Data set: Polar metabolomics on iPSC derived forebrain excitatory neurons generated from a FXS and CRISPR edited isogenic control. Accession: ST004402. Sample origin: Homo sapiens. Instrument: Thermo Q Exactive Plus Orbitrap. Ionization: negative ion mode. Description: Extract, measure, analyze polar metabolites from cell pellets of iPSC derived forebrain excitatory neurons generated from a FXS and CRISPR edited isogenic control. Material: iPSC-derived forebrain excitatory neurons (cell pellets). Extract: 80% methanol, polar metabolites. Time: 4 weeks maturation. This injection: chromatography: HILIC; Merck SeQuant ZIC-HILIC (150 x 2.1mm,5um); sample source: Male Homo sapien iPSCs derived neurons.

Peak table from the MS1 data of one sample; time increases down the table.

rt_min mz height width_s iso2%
3.95 103.029 4.6e4 17 -
3.95 127.039 4.5e4 20 -
3.95 198.041 4.5e4 30 -
3.95 185.057 4.2e4 7 -
3.95 185.154 4.0e4 17 -
3.95 174.086 4.0e4 9 -
3.95 229.092 3.8e4 7 -
3.95 269.080 3.8e4 10 -
3.95 235.083 3.3e4 4 -
3.97 189.089 8.1e4 58 -
3.97 178.073 8.1e4 106 -
3.97 99.055 7.0e4 12 -
3.97 194.056 6.3e4 22 -
3.97 188.082 6.2e4 9 -
3.97 92.013 5.9e4 39 -
3.97 84.044 5.6e4 45 -
3.97 294.111 5.3e4 103 -
3.97 163.069 5.2e4 15 -
3.97 153.066 4.5e4 29 -
3.97 182.056 4.1e4 20 -
3.97 262.085 3.3e4 6 -
3.99 155.070 7.1e4 13 -
3.99 144.043 3.5e4 9 -
4.02 103.998 5.1e4 9 -
4.02 123.038 5.0e4 10 -
4.02 131.090 4.6e4 9 -
4.02 117.928 3.3e4 7 -
4.02 398.087 7.7e4 6 -
4.04 94.037 4.0e4 6 -
4.04 194.905 3.9e4 6 -
4.07 136.990 1.2e5 20 -
4.09 165.018 5.5e4 45 -
4.09 312.011 5.0e4 90 -
4.09 122.966 4.8e4 42 -
4.09 211.062 4.1e4 10 -
4.09 355.098 3.3e4 4 -
4.12 108.044 8.1e4 75 -
4.14 117.020 2.4e5 10 -
4.14 199.073 1.8e5 85 -
4.14 94.040 1.3e5 25 -
